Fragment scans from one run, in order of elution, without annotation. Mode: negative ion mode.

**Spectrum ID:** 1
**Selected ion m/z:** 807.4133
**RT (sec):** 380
* 119.045/1
* 174.029/2
* 314.118/2
* 535.201/11
* 536.176/1
* 756.243/3
* 756.286/22
* 757.271/2
* 757.306/5
* 807.415/100

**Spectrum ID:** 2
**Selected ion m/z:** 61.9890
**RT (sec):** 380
* 45.997/100
* 61.992/98

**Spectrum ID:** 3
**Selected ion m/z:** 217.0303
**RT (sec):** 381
* 59.013/100
* 61.990/49
* 78.957/24
* 156.976/24
* 156.986/12

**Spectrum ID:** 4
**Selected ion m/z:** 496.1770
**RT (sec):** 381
* 89.024/3
* 93.050/3
* 101.023/3
* 107.039/2
* 113.029/2
* 134.045/9
* 137.036/3
* 154.063/100
* 179.049/3
* 242.079/3

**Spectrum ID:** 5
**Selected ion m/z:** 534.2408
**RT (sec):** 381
* 154.060/27
* 253.087/26
* 270.109/15
* 287.142/14
* 314.135/12
* 370.169/100
* 414.190/80
* 415.192/8
* 490.219/48
* 517.206/8

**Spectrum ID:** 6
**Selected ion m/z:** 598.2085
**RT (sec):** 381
* 89.032/2
* 113.026/10
* 131.033/8
* 149.049/4
* 154.062/100
* 161.040/9
* 370.177/10
* 414.202/7
* 490.213/3
* 534.232/17

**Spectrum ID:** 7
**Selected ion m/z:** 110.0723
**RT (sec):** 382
* 110.070/100

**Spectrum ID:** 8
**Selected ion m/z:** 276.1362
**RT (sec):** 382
* 46.995/100
* 87.009/75
* 95.975/50
* 100.037/50
* 150.013/100
* 170.129/100
* 176.042/50
* 184.148/75
* 221.092/50
* 249.081/50

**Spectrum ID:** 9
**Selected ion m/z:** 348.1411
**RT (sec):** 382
* 72.010/4
* 151.054/17
* 154.060/4
* 155.056/3
* 155.066/2
* 168.039/2
* 168.079/100
* 171.008/3
* 179.053/4

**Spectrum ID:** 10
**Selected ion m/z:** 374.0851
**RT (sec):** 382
* 78.963/15
* 96.973/2
* 107.020/3
* 151.052/1
* 152.994/100
* 154.063/1
* 168.075/14
* 171.008/8
* 282.041/2
* 374.089/11

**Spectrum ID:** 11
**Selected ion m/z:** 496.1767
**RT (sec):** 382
* 89.026/3
* 93.045/1
* 101.023/1
* 110.076/1
* 113.017/1
* 119.037/2
* 154.063/100
* 179.057/3
* 242.077/2
* 414.245/2

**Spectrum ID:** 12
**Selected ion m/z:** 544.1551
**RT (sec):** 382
* 85.031/2
* 87.007/2
* 154.060/68
* 161.046/4
* 170.050/4
* 366.098/4
* 367.070/4
* 367.102/100
* 368.109/4
* 389.022/4

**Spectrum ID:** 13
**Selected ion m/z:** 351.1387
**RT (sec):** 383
* 78.958/4
* 93.044/4
* 96.969/4
* 131.078/4
* 136.050/6
* 137.037/8
* 154.063/100
* 171.008/23
* 213.019/6
* 255.026/4

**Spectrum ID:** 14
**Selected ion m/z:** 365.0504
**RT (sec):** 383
* 154.060/100
* 163.976/48
* 165.990/31
* 168.011/15
* 191.979/19
* 193.996/15
* 209.981/15
* 211.993/32
* 271.031/19
* 275.060/15

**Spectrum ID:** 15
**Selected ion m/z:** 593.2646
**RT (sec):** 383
* 89.022/6
* 113.033/6
* 130.089/12
* 154.058/9
* 154.076/6
* 196.068/12
* 214.050/9
* 227.098/12
* 327.160/39
* 593.267/100

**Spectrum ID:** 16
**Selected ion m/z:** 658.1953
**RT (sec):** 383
* 130.087/1
* 140.006/1
* 152.998/2
* 196.068/1
* 214.046/100
* 215.050/1
* 227.100/1
* 327.140/1
* 327.188/1
* 593.254/5

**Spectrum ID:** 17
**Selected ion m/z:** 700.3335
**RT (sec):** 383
* 167.076/2
* 213.093/2
* 214.052/19
* 283.170/2
* 355.190/2
* 399.181/3
* 584.297/3
* 584.321/8
* 585.310/14
* 700.325/100

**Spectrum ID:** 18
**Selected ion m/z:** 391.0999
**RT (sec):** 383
* 78.960/9
* 93.045/1
* 137.034/4
* 140.009/23
* 152.993/12
* 154.062/73
* 171.006/1
* 214.046/100
* 331.081/1

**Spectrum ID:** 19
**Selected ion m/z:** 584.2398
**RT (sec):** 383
* 78.962/3
* 140.014/11
* 153.000/3
* 214.050/100
* 215.046/2
* 451.078/1

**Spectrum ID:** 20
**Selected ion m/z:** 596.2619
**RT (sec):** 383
* 140.016/10
* 152.994/5
* 155.057/5
* 213.120/10
* 214.048/100
* 315.162/10
* 381.106/15
* 381.123/10
* 382.094/5
* 596.269/89

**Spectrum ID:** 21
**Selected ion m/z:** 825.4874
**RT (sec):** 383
* 154.065/5
* 214.048/7
* 391.092/15
* 451.072/3
* 705.030/3
* 765.072/3
* 781.463/53
* 782.437/3
* 782.457/5
* 825.478/100

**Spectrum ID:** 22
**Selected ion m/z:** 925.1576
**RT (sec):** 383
* 214.048/10
* 451.087/58
* 452.084/3
* 688.130/14
* 689.111/1
* 781.443/1
* 825.442/1
* 825.470/1
* 922.282/1
* 925.156/100

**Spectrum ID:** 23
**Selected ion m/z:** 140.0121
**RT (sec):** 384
* 78.963/100

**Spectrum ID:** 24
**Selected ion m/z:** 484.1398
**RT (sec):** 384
* 78.962/4
* 140.016/11
* 152.994/3
* 214.048/100
* 215.050/2
* 269.022/2

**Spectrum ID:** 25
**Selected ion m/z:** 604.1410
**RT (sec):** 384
* 140.016/5
* 214.046/80
* 215.044/2
* 269.020/7
* 345.169/2
* 365.940/2
* 367.105/100
* 368.104/7
* 560.244/5
* 604.146/12

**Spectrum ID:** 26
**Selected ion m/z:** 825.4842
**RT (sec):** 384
* 140.006/1
* 152.991/1
* 214.046/68
* 451.078/100
* 452.081/2
* 452.093/2
* 688.082/2
* 688.123/4
* 781.462/10
* 825.482/25

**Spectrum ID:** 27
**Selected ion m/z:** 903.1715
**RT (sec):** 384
* 214.050/5
* 451.078/11
* 451.105/10
* 627.050/4
* 666.130/5
* 688.101/54
* 689.104/4
* 781.462/5
* 825.470/10
* 903.162/100

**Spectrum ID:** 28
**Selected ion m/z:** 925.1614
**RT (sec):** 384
* 140.012/1
* 214.050/11
* 451.084/50
* 452.084/1
* 688.119/13
* 689.104/1
* 689.118/1
* 864.102/1
* 903.166/1
* 925.156/100

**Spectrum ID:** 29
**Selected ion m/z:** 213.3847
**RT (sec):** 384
* 78.962/100
* 140.014/11
* 153.000/3

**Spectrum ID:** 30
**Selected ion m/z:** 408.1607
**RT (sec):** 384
* 59.014/3
* 78.959/100
* 99.056/4
* 100.043/4
* 101.026/4
* 140.014/30
* 143.046/21
* 152.998/9
* 187.072/3
* 364.144/4

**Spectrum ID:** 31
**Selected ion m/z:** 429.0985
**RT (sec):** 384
* 78.959/7
* 100.043/1
* 140.011/18
* 143.048/5
* 153.001/7
* 214.048/100
* 215.046/1
* 408.150/1

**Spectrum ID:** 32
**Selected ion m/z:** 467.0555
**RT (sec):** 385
* 78.962/5
* 140.011/13
* 152.996/5
* 214.046/100
* 215.046/2

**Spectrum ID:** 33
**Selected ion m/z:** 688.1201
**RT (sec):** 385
* 78.958/1
* 140.014/2
* 152.996/1
* 214.048/95
* 451.084/100
* 452.093/2
* 473.267/3
* 688.115/11

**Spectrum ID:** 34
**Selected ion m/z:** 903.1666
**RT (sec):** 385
* 214.048/17
* 451.087/25
* 452.084/4
* 452.099/2
* 473.047/4
* 627.053/5
* 666.119/4
* 688.115/60
* 689.100/4
* 903.166/100

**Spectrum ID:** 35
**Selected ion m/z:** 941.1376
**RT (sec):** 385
* 214.052/20
* 451.075/51
* 452.096/3
* 467.054/11
* 688.115/56
* 689.126/3
* 704.101/5
* 903.137/3
* 903.171/4
* 941.128/100

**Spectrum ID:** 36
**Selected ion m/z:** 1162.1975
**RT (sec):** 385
* 214.048/2
* 451.078/3
* 688.126/5
* 925.156/7
* 926.178/1
* 941.141/1
* 1162.198/100

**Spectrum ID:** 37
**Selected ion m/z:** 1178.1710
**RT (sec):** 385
* 214.042/6
* 451.075/4
* 451.093/5
* 688.108/11
* 688.145/4
* 925.160/39
* 941.119/8
* 1162.198/21
* 1163.151/4
* 1178.160/100

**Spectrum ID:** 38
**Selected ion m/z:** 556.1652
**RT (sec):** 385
* 78.958/1
* 140.012/4
* 152.996/2
* 214.050/100

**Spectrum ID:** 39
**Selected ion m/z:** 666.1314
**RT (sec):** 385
* 150.040/11
* 210.994/6
* 214.046/67
* 323.020/6
* 344.045/11
* 451.069/100
* 588.066/11
* 588.110/23
* 588.131/28
* 666.126/34

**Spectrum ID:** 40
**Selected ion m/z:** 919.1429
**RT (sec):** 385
* 214.052/2
* 451.066/3
* 452.084/2
* 643.040/2
* 666.123/4
* 682.098/14
* 704.078/13
* 705.074/2
* 858.074/2
* 919.148/100

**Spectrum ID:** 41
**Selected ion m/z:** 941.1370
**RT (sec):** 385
* 214.044/20
* 451.081/82
* 452.075/1
* 467.054/19
* 688.115/73
* 689.111/2
* 704.097/7
* 880.053/2
* 919.127/2
* 941.132/100

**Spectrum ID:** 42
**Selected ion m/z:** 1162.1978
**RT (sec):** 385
* 214.050/1
* 451.087/3
* 688.119/4
* 925.151/6
* 941.123/1
* 1162.193/100

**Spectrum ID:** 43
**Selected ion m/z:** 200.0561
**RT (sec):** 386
* 74.022/25
* 78.962/100
* 138.980/50

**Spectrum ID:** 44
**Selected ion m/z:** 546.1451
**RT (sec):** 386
* 87.005/9
* 140.009/9
* 154.060/28
* 214.046/100
* 309.107/19
* 331.088/86
* 331.114/19
* 332.086/9

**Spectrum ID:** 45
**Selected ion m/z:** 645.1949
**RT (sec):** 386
* 119.039/3
* 143.040/2
* 187.062/2
* 214.042/8
* 307.114/2
* 331.076/5
* 364.130/12
* 378.146/2
* 408.156/100
* 409.144/5

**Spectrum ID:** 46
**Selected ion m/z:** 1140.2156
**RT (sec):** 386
* 187.073/11
* 214.044/11
* 408.164/75
* 645.180/11
* 864.069/21
* 903.145/42
* 925.113/53
* 925.139/100
* 1019.125/21
* 1078.956/21

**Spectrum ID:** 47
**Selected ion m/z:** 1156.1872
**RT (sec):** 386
* 214.046/3
* 682.113/3
* 880.094/3
* 903.137/3
* 903.183/3
* 919.127/8
* 941.089/3
* 941.114/4
* 941.136/3
* 1156.174/100

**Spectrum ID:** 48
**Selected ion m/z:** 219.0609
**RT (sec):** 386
* 89.024/33
* 102.054/33
* 103.060/33
* 128.038/33
* 129.040/100

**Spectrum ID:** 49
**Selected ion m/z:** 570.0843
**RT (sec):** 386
* 78.957/6
* 96.971/6
* 107.049/6
* 154.064/6
* 171.004/23
* 173.974/6
* 179.081/12
* 214.044/17
* 333.014/12
* 333.058/100

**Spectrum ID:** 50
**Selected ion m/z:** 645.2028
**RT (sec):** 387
* 119.034/2
* 143.046/2
* 187.074/5
* 214.048/11
* 321.119/2
* 364.125/5
* 378.136/2
* 408.162/100
* 409.170/4
* 645.195/8

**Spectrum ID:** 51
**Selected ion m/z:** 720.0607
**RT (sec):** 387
* 100.037/13
* 187.072/13
* 214.048/91
* 246.995/13
* 364.115/13
* 408.153/100
* 467.055/38
* 483.026/26
* 484.020/38
* 645.177/26

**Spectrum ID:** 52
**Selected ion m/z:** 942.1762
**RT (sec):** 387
* 214.052/29
* 451.084/100
* 452.093/97
* 467.061/17
* 468.048/17
* 468.079/12
* 688.123/37
* 689.075/17
* 689.122/96
* 705.105/17

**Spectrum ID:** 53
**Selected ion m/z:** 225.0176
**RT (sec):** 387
* 42.005/21
* 59.014/10
* 74.028/21
* 79.956/21
* 80.967/100
* 86.019/10
* 121.996/21
* 143.045/10
* 181.037/10

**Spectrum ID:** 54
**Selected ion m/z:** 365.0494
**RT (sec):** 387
* 110.949/26
* 154.060/100
* 163.980/81
* 165.996/71
* 168.015/26
* 191.983/64
* 194.007/39
* 212.003/70
* 271.020/39
* 273.034/67

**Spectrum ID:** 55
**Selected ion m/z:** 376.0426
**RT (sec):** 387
* 78.960/30
* 140.014/44
* 143.045/15
* 154.057/30
* 163.976/30
* 211.997/15
* 214.044/100
* 236.033/15
* 271.029/30
* 275.048/15

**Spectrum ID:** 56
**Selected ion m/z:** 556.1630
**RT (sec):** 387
* 78.959/1
* 140.009/3
* 152.996/2
* 179.046/2
* 212.104/2
* 214.050/100
* 295.143/2

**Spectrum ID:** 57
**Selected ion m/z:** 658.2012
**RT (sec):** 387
* 78.957/3
* 140.006/3
* 214.046/100
* 215.040/3
* 244.057/3
* 344.043/6
* 422.173/6
* 443.266/9
* 588.077/6
* 588.108/12

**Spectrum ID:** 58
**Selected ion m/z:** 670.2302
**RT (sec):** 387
* 212.093/4
* 214.054/13
* 295.140/8
* 299.093/9
* 313.147/4
* 415.178/22
* 431.824/4
* 433.192/100
* 434.202/9
* 670.224/11

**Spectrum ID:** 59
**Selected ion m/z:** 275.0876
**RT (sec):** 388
* 71.015/40
* 73.039/20
* 74.021/20
* 88.045/40
* 97.038/20
* 101.067/20
* 115.008/20
* 115.053/100
* 132.024/20
* 132.032/20

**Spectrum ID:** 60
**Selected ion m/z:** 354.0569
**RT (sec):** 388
* 73.034/49
* 78.959/49
* 117.022/81
* 138.029/16
* 140.012/49
* 152.993/16
* 155.057/16
* 176.044/33
* 214.052/100

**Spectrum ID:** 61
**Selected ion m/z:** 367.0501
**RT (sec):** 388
* 154.060/67
* 165.967/51
* 167.984/34
* 187.037/67
* 193.980/51
* 196.001/34
* 205.052/100
* 213.999/51
* 214.052/34
* 277.070/51

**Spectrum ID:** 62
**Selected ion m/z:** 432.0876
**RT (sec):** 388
* 96.009/31
* 96.972/12
* 177.039/12
* 179.047/45
* 195.054/100
* 195.077/12
* 197.059/12
* 212.103/51
* 214.046/19
* 295.140/36

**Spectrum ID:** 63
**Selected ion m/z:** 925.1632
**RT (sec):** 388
* 187.068/2
* 214.050/10
* 215.044/2
* 392.104/5
* 408.159/20
* 451.081/57
* 452.102/5
* 688.086/12
* 688.115/14
* 925.156/100

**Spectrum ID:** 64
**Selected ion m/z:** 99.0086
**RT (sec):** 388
* 59.016/100

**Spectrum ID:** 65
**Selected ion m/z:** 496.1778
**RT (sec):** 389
* 93.047/2
* 140.012/2
* 154.063/100
* 155.059/1
* 179.057/2
* 214.050/8

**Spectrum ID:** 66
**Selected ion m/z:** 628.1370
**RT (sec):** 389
* 110.068/2
* 137.036/2
* 154.063/100
* 155.064/4
* 161.049/2
* 214.046/18
* 214.793/2
* 391.090/35
* 392.096/4
* 451.084/6

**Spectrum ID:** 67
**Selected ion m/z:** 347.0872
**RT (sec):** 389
* 59.015/10
* 93.052/19
* 109.042/10
* 110.078/10
* 111.018/10
* 137.036/10
* 154.069/100

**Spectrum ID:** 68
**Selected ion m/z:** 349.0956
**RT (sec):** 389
* 78.960/40
* 87.015/20
* 93.047/20
* 145.028/20
* 153.000/20
* 154.067/100
* 154.074/20
* 156.063/20
* 187.047/20
* 205.044/20

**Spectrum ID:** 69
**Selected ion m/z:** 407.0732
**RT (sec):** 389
* 59.014/16
* 78.957/32
* 119.037/16
* 140.009/32
* 154.062/100
* 157.060/24
* 187.075/16
* 202.091/16
* 214.048/79
* 347.065/16

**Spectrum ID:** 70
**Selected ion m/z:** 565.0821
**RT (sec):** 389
* 134.048/100
* 154.056/12
* 157.060/12
* 158.060/23
* 158.069/12
* 182.019/12
* 214.046/47
* 328.043/84
* 409.104/23
* 565.074/23

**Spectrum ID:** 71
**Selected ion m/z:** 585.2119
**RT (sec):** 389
* 134.050/5
* 154.063/10
* 157.057/5
* 187.072/10
* 214.046/19
* 310.104/10
* 378.149/10
* 408.159/100
* 430.141/10
* 585.214/10

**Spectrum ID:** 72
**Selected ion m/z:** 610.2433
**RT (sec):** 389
* 154.062/25
* 214.044/25
* 295.128/25
* 299.081/25
* 335.123/50
* 335.141/25
* 408.159/50
* 415.172/50
* 433.186/100
* 433.197/100

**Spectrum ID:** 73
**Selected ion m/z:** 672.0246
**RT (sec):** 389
* 111.021/17
* 134.053/8
* 305.015/8
* 305.030/4
* 328.043/13
* 375.060/4
* 656.014/17
* 656.043/65
* 657.041/8
* 672.022/100

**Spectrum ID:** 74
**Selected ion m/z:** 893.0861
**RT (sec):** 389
* 328.043/16
* 656.061/71
* 672.047/16
* 734.976/8
* 893.098/100

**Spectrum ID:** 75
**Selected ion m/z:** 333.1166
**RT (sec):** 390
* 78.960/11
* 93.044/2
* 110.070/3
* 136.050/2
* 137.036/9
* 152.994/3
* 154.063/100
* 155.064/4
* 156.067/3
* 171.002/14

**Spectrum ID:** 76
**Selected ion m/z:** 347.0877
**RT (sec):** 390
* 59.013/4
* 93.044/13
* 110.074/8
* 111.017/8
* 134.044/8
* 137.036/8
* 154.060/100
* 155.063/8
* 171.012/13
* 211.000/8

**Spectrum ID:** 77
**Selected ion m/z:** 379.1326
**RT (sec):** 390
* 59.012/12
* 93.044/12
* 101.023/12
* 127.048/12
* 128.030/12
* 137.036/12
* 140.080/36
* 154.063/100
* 184.072/36
* 202.089/60

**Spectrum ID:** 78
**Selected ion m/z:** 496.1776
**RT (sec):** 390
* 89.024/2
* 93.048/2
* 101.022/1
* 110.070/1
* 119.034/2
* 136.050/1
* 137.032/2
* 143.036/1
* 154.060/100
* 161.047/3

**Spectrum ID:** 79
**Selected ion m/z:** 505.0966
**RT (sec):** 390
* 134.048/74
* 154.063/100
* 155.042/4
* 155.070/4
* 164.037/7
* 179.059/4
* 281.095/4
* 328.045/36
* 409.150/4
* 461.200/4

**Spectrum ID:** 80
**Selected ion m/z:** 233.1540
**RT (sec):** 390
* 59.015/33
* 154.954/33
* 233.154/100

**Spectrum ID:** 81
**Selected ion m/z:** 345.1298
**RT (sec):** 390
* 59.014/25
* 74.022/25
* 141.010/50
* 154.055/100
* 154.076/75
* 168.073/25
* 233.154/50
* 257.196/25
* 260.933/25

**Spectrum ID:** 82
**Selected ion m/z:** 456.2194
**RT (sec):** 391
* 114.056/50
* 115.050/50
* 134.042/50
* 134.057/100
* 145.062/100
* 154.063/50
* 195.091/100
* 269.117/100
* 299.139/100
* 340.214/100

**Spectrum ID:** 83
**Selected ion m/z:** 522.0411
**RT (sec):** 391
* 78.958/67
* 134.042/67
* 192.987/67
* 211.000/67
* 328.058/100
* 346.053/67
* 407.994/100
* 408.017/67
* 424.078/67
* 456.208/67

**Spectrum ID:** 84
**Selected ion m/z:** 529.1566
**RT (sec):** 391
* 134.047/11
* 154.062/11
* 187.039/11
* 205.044/23
* 205.060/23
* 328.038/23
* 349.105/23
* 469.143/34
* 511.282/23
* 529.149/100

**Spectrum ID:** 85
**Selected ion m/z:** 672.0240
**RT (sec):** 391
* 305.013/25
* 328.040/19
* 346.053/12
* 375.076/12
* 536.951/12
* 552.119/12
* 612.362/12
* 656.033/37
* 656.058/61
* 672.015/100

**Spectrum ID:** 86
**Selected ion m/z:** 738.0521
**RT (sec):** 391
* 522.030/9
* 542.956/9
* 635.013/18
* 635.034/9
* 656.051/100
* 656.076/46
* 656.087/9
* 657.066/9
* 672.022/18
* 678.031/37

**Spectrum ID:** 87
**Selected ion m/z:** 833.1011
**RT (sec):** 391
* 328.030/15
* 656.054/100
* 656.076/30
* 672.019/15
* 678.017/60
* 678.064/30

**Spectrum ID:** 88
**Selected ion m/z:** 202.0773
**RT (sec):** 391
* 42.002/33
* 58.030/67
* 59.013/33
* 68.048/33
* 73.044/100
* 85.027/67
* 113.024/33
* 116.070/33
* 140.084/67
* 142.045/33

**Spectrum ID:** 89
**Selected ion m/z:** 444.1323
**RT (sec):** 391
* 61.991/67
* 87.012/100
* 129.016/67
* 154.058/67
* 179.044/67
* 264.049/33
* 264.065/33
* 267.062/33
* 267.088/67
* 289.053/67

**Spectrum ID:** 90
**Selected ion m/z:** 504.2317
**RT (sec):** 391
* 96.010/40
* 134.045/100
* 176.042/20
* 179.042/20
* 186.116/20
* 186.122/20
* 299.088/60
* 328.046/60
* 349.112/20
* 384.185/20

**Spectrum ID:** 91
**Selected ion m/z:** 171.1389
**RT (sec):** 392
* 78.962/100
* 87.047/33

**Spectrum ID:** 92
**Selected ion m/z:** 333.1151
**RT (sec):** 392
* 78.958/96
* 87.007/7
* 93.047/11
* 152.996/55
* 154.063/23
* 155.064/11
* 156.063/18
* 171.006/100
* 213.017/26
* 315.050/15

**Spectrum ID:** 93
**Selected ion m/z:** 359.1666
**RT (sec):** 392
* 114.023/17
* 131.085/41
* 154.063/22
* 173.102/77
* 201.131/41
* 243.145/22
* 268.140/22
* 272.092/100
* 287.128/34
* 329.151/59

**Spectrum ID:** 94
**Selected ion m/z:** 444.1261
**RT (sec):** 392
* 61.989/26
* 87.011/100
* 119.027/13
* 129.010/13
* 129.017/26
* 145.060/13
* 154.070/38
* 202.087/26
* 264.054/26
* 267.069/26

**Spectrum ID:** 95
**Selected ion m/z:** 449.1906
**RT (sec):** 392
* 59.012/12
* 82.026/12
* 100.046/24
* 101.022/12
* 101.076/24
* 154.056/24
* 192.065/24
* 210.086/60
* 228.096/83
* 449.191/100

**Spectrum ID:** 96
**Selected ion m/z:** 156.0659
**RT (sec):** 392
* 59.019/100
* 60.019/50
* 67.030/50
* 81.045/50
* 82.049/50
* 93.041/50
* 93.054/50

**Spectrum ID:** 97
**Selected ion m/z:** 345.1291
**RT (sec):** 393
* 109.045/14
* 112.038/14
* 137.034/27
* 143.041/14
* 145.090/14
* 145.095/27
* 145.102/27
* 154.062/100
* 158.138/27
* 229.173/27

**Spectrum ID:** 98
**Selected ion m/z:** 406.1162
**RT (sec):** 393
* 61.989/100
* 78.959/100
* 152.994/50
* 251.061/50
* 370.207/50

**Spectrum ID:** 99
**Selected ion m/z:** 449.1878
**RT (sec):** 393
* 59.018/18
* 100.040/18
* 100.048/18
* 101.021/27
* 101.073/18
* 119.040/18
* 184.116/18
* 210.088/27
* 228.096/100
* 449.191/46

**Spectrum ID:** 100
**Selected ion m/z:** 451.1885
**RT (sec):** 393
* 100.043/50
* 145.099/50
* 145.104/25
* 154.060/75
* 176.035/25
* 184.105/50
* 228.100/75
* 244.132/100
* 274.138/75
* 449.188/75

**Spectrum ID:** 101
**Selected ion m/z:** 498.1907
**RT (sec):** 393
* 89.028/1
* 93.048/3
* 119.030/1
* 136.055/3
* 137.032/1
* 154.062/100
* 179.055/3
* 244.136/3
* 343.110/6
* 343.141/3

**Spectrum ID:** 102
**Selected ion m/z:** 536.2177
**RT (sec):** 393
* 119.036/6
* 137.036/6
* 154.063/100
* 155.056/6
* 179.047/6
* 287.130/6
* 329.161/19
* 351.139/36
* 359.158/48
* 492.169/13

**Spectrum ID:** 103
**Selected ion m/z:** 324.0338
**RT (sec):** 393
* 59.014/20
* 70.025/60
* 87.007/20
* 99.056/40
* 116.041/40
* 120.010/60
* 140.011/40
* 143.046/40
* 145.094/20
* 148.006/100

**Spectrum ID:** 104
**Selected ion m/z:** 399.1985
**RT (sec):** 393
* 72.013/25
* 112.039/25
* 114.056/50
* 136.049/75
* 144.065/25
* 153.083/25
* 154.062/100
* 165.063/25
* 167.040/25
* 399.195/50

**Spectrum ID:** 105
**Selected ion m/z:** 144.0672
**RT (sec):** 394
* 99.921/100

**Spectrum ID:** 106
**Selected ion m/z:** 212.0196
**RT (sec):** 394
* 72.012/40
* 80.040/60
* 81.042/20
* 93.044/100
* 110.073/20
* 136.055/60
* 137.037/80
* 154.063/80

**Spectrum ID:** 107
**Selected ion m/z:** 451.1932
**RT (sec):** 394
* 145.095/14
* 154.063/100
* 188.057/28
* 200.138/14
* 210.088/14
* 214.052/14
* 229.099/14
* 244.136/71
* 274.147/71
* 275.032/43

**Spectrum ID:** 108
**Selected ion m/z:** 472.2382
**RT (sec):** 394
* 115.048/28
* 145.062/43
* 145.101/14
* 154.058/14
* 176.039/14
* 185.055/28
* 214.052/14
* 313.149/28
* 410.202/28
* 428.214/100

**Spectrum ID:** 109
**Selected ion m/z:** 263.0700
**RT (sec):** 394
* 41.005/50
* 59.017/100
* 84.045/50
* 88.036/50
* 88.045/50
* 116.074/50
* 128.030/50
* 129.099/100
* 134.021/50
* 134.032/100

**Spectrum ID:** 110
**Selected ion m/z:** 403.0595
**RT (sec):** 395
* 59.013/50
* 61.985/50
* 72.006/50
* 89.022/100
* 93.041/50
* 137.032/50
* 154.062/100
* 170.041/50
* 176.046/50
* 188.053/50

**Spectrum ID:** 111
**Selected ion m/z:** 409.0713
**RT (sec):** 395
* 59.014/67
* 81.042/33
* 97.024/33
* 101.040/33
* 143.051/33
* 176.044/67
* 210.040/67
* 289.076/67
* 319.090/100
* 349.036/67

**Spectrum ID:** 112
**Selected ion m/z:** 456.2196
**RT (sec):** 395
* 115.045/20
* 127.054/20
* 145.065/20
* 154.067/20
* 176.040/40
* 210.035/40
* 245.114/40
* 269.114/40
* 375.060/40
* 456.219/100

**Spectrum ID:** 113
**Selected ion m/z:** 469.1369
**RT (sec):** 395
* 154.062/33
* 176.040/33
* 187.037/67
* 187.052/67
* 205.042/33
* 210.035/67
* 349.091/100
* 387.029/67
* 409.070/100
* 409.110/67

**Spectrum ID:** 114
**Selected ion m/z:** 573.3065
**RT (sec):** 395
* 119.033/14
* 148.037/7
* 154.056/14
* 241.162/28
* 321.132/7
* 343.100/7
* 343.115/7
* 396.177/14
* 543.279/96
* 573.307/100

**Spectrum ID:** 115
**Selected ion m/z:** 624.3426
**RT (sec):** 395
* 111.017/6
* 286.994/6
* 305.003/13
* 499.016/6
* 580.316/25
* 611.020/6
* 611.059/6
* 624.343/100

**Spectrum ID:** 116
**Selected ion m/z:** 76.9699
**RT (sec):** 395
* 59.966/50
* 59.973/50
* 76.972/100

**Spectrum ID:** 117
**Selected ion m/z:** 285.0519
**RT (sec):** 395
* 41.997/20
* 156.009/100

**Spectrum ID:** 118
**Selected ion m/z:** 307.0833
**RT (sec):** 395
* 71.016/75
* 85.010/100
* 115.023/50
* 145.028/50
* 145.038/75
* 154.060/50
* 157.028/50
* 187.041/100
* 205.052/75
* 247.067/50

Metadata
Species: Homo sapiens
Mass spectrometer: ABI Sciex 6600 TripleTOF
Run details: material: Cultured cells; strain: PLC/PRF/5 (PLC) hepatocellular carcinoma cell line; genotype: wild type; chromatography: HILIC; ACQUITY UPLC BEH Amide (100 x 2.1mm,1.7um)
Study: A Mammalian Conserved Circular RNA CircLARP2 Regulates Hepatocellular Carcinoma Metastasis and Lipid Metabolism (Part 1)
